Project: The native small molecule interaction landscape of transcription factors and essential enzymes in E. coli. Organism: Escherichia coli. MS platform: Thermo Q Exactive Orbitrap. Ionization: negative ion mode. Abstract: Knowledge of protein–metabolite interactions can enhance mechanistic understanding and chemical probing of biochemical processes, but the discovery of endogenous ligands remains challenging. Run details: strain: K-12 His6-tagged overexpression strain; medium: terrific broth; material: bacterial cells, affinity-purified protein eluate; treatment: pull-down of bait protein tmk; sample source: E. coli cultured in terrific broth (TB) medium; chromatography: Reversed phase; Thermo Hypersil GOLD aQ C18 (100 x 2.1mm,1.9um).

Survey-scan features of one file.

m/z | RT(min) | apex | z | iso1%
125.899 | 1.55 | 1.1e5 | - | -
147.029 | 1.55 | 6.5e4 | - | -
156.920 | 1.55 | 6.0e4 | - | -
214.832 | 1.55 | 3.4e4 | - | -
212.834 | 1.55 | 3.3e4 | - | -
169.848 | 1.55 | 3.0e4 | - | -
215.055 | 1.55 | 2.1e4 | - | -
235.118 | 1.55 | 2.1e4 | - | -
114.935 | 1.55 | 2.1e4 | - | -
225.149 | 1.55 | 1.9e4 | - | -
277.129 | 1.57 | 8.1e4 | - | -
198.040 | 1.57 | 5.7e4 | - | -
289.129 | 1.57 | 5.0e4 | - | -
112.039 | 1.57 | 4.8e4 | - | -
243.087 | 1.57 | 3.3e4 | - | -
261.134 | 1.57 | 3.1e4 | - | -
168.029 | 1.57 | 3.1e4 | - | -
218.895 | 1.57 | 2.5e4 | - | -
202.071 | 1.57 | 2.3e4 | - | -
228.123 | 1.57 | 2.2e4 | - | -
170.081 | 1.59 | 1.2e5 | - | -
152.034 | 1.59 | 5.2e4 | - | -
126.091 | 1.59 | 4.1e4 | - | -
167.850 | 1.59 | 2.5e4 | - | -
209.081 | 1.59 | 1.6e4 | - | -
192.960 | 1.61 | 3.4e4 | - | -
1248.577 | 1.63 | 2.4e4 | - | -
158.089 | 1.65 | 2.2e4 | - | -
767.735 | 1.68 | 2.0e4 | - | -
820.717 | 1.70 | 2.5e4 | - | -
1109.632 | 1.70 | 2.2e4 | - | -
149.023 | 1.72 | 2.9e4 | - | -
174.949 | 1.74 | 1.7e4 | - | -
156.943 | 1.76 | 1.4e4 | - | -
177.055 | 1.78 | 1.9e4 | - | -
911.701 | 1.84 | 1.9e4 | - | -
133.065 | 1.84 | 1.6e4 | - | -
243.160 | 1.84 | 1.5e4 | - | -
772.244 | 1.84 | 1.5e4 | - | -
215.164 | 1.89 | 1.6e4 | - | -
125.899 | 1.93 | 2.0e4 | - | -
190.980 | 1.93 | 2.0e4 | - | -
585.788 | 1.95 | 1.5e4 | - | -
168.019 | 1.95 | 1.4e4 | - | -
638.770 | 1.99 | 1.6e4 | - | -
216.903 | 1.99 | 1.5e4 | - | -
159.083 | 1.99 | 1.4e4 | - | -
214.908 | 2.02 | 3.1e4 | - | -
280.880 | 2.02 | 2.6e4 | - | -
306.859 | 2.02 | 2.5e4 | - | -
137.096 | 2.02 | 1.4e4 | - | -
200.894 | 2.04 | 1.9e4 | - | -
630.784 | 2.04 | 1.3e4 | - | -
691.753 | 2.04 | 1.2e4 | - | -
840.698 | 2.06 | 1.9e4 | - | -
281.160 | 2.06 | 1.5e4 | - | -
233.190 | 2.06 | 1.5e4 | - | -
693.762 | 2.06 | 1.3e4 | - | -
204.912 | 2.08 | 5.6e4 | - | -
178.933 | 2.08 | 4.8e4 | - | -
281.878 | 2.08 | 3.0e4 | - | -
640.779 | 2.08 | 1.9e4 | - | -
197.902 | 2.08 | 1.5e4 | - | -
284.898 | 2.08 | 1.5e4 | - | -
244.905 | 2.10 | 7.1e4 | - | -
350.870 | 2.10 | 4.3e4 | - | -
138.940 | 2.10 | 2.4e4 | - | -
408.854 | 2.10 | 2.3e4 | - | -
310.877 | 2.12 | 4.3e4 | - | -
628.770 | 2.12 | 2.2e4 | - | -
734.734 | 2.12 | 1.5e4 | - | -
188.100 | 2.12 | 1.4e4 | - | -
269.176 | 2.14 | 1.2e4 | - | -
116.958 | 2.16 | 3.2e4 | - | -
416.842 | 2.19 | 4.1e4 | - | -
375.869 | 2.19 | 1.0e4 | - | -
402.006 | 2.23 | 1.4e4 | - | -
946.663 | 2.23 | 1.3e4 | - | -
200.941 | 2.23 | 1.2e4 | - | -
298.247 | 2.23 | 1.1e4 | - | -
356.000 | 2.23 | 1.1e4 | - | -
255.087 | 2.23 | 1.1e4 | - | -
168.029 | 2.23 | 1.0e4 | - | -
522.806 | 2.25 | 2.3e4 | - | -
182.930 | 2.25 | 1.9e4 | - | -
125.899 | 2.25 | 1.6e4 | - | -
191.070 | 2.25 | 1.4e4 | - | -
664.744 | 2.25 | 9.6e3 | - | -
311.974 | 2.27 | 4.7e4 | - | -
143.914 | 2.27 | 1.3e4 | - | -
168.102 | 2.27 | 1.1e4 | - | -
134.045 | 2.27 | 1.1e4 | - | -
1281.976 | 2.27 | 1.1e4 | - | -
309.170 | 2.27 | 1.0e4 | - | -
151.987 | 2.27 | 8.8e3 | - | -
456.834 | 2.29 | 2.5e4 | - | -
562.798 | 2.29 | 1.8e4 | - | -
209.118 | 2.29 | 1.6e4 | - | -
186.157 | 2.31 | 9.8e3 | - | -
121.069 | 2.34 | 1.1e4 | - | -
192.925 | 2.36 | 2.0e4 | - | -
215.905 | 2.38 | 3.8e4 | - | -
386.845 | 2.38 | 1.8e4 | - | -
144.054 | 2.38 | 1.2e4 | - | -
330.880 | 2.38 | 1.2e4 | - | -
169.069 | 2.38 | 8.9e3 | - | -
240.887 | 2.40 | 3.7e4 | - | -
346.852 | 2.40 | 2.1e4 | - | -
130.925 | 2.40 | 2.0e4 | - | -
233.924 | 2.40 | 1.1e4 | - | -
242.883 | 2.42 | 1.8e4 | - | -
137.891 | 2.42 | 1.7e4 | - | -
134.922 | 2.42 | 1.4e4 | - | -
193.107 | 2.42 | 1.2e4 | - | -
172.974 | 2.42 | 1.2e4 | - | -
149.079 | 2.42 | 1.1e4 | - | -
166.983 | 2.42 | 1.1e4 | - | -
107.016 | 2.42 | 1.1e4 | - | -
215.055 | 2.42 | 1.0e4 | - | -
452.816 | 2.46 | 1.8e4 | - | -
132.065 | 2.46 | 1.4e4 | - | -
135.080 | 2.46 | 1.2e4 | - | -
186.121 | 2.46 | 1.1e4 | - | -
205.086 | 2.49 | 1.1e4 | - | -
221.118 | 2.49 | 1.0e4 | - | -
209.154 | 2.51 | 1.4e4 | - | -
492.808 | 2.51 | 1.3e4 | - | -
251.128 | 2.51 | 1.1e4 | - | -
426.837 | 2.51 | 1.0e4 | - | -
118.050 | 2.53 | 2.8e4 | - | -
162.076 | 2.53 | 2.5e4 | - | -
321.870 | 2.53 | 1.9e4 | - | -
269.103 | 2.53 | 1.2e4 | - | -
670.755 | 2.53 | 1.1e4 | - | -
234.932 | 2.55 | 1.2e4 | - | -
126.091 | 2.55 | 1.1e4 | - | -
149.933 | 2.57 | 1.5e4 | - | -
116.042 | 2.57 | 1.4e4 | - | -
134.060 | 2.57 | 9.4e3 | - | -
558.780 | 2.59 | 1.8e4 | - | -
125.898 | 2.61 | 1.9e4 | - | -
167.107 | 2.61 | 1.5e4 | - | -
123.055 | 2.61 | 1.0e4 | - | -
214.189 | 2.61 | 9.9e3 | - | -
387.842 | 2.64 | 1.3e4 | - | -
112.003 | 2.64 | 1.2e4 | - | -
320.872 | 2.66 | 1.5e4 | - | -
186.084 | 2.66 | 1.1e4 | - | -
224.077 | 2.68 | 2.9e4 | - | -
233.924 | 2.68 | 1.2e4 | - | -
134.045 | 2.68 | 1.2e4 | - | -
178.071 | 2.70 | 4.3e4 | - | -
242.212 | 2.70 | 1.3e4 | - | -
239.201 | 2.70 | 1.2e4 | - | -
191.070 | 2.70 | 1.2e4 | - | -
223.118 | 2.70 | 1.1e4 | - | -
244.985 | 2.70 | 9.6e3 | - | -
356.000 | 2.72 | 1.3e4 | - | -
214.152 | 2.72 | 9.7e3 | - | -
144.029 | 2.74 | 1.1e4 | - | -
196.024 | 2.74 | 1.0e4 | - | -
574.819 | 2.74 | 9.6e3 | - | -
298.247 | 2.74 | 9.5e3 | - | -
285.271 | 2.76 | 1.3e4 | - | -
179.107 | 2.76 | 1.1e4 | - | -
1281.974 | 2.78 | 1.2e4 | - | -
311.222 | 2.78 | 1.1e4 | - | -
282.875 | 2.78 | 9.8e3 | - | -
197.902 | 2.81 | 1.4e4 | - | -
109.941 | 2.81 | 1.2e4 | - | -
562.798 | 2.81 | 1.2e4 | - | -
168.910 | 2.85 | 1.3e4 | - | -
196.061 | 2.85 | 1.1e4 | - | -
239.059 | 2.87 | 1.2e4 | - | -
211.170 | 2.89 | 1.5e4 | - | -
188.100 | 2.91 | 1.5e4 | - | -
251.128 | 2.91 | 1.2e4 | - | -
166.022 | 2.91 | 1.2e4 | - | -
159.083 | 2.91 | 1.1e4 | - | -
164.034 | 2.91 | 1.1e4 | - | -
330.308 | 2.93 | 1.8e4 | - | -
221.118 | 2.93 | 1.2e4 | - | -
186.157 | 2.93 | 1.1e4 | - | -
161.063 | 2.93 | 1.1e4 | - | -
128.070 | 2.96 | 2.1e4 | - | -
112.998 | 2.98 | 3.3e4 | - | -
121.069 | 2.98 | 1.4e4 | - | -
282.947 | 2.98 | 1.1e4 | - | -
234.932 | 2.98 | 1.1e4 | - | -
119.052 | 3.00 | 1.6e4 | - | -
297.134 | 3.00 | 1.5e4 | - | -
242.212 | 3.00 | 1.3e4 | - | -
356.000 | 3.00 | 1.1e4 | - | -
123.027 | 3.00 | 1.1e4 | - | -
107.049 | 3.00 | 1.0e4 | - | -
114.055 | 3.02 | 3.3e4 | - | -
309.170 | 3.02 | 1.3e4 | - | -
263.113 | 3.02 | 1.2e4 | - | -
193.923 | 3.02 | 9.5e3 | - | -
207.102 | 3.04 | 1.6e4 | - | -
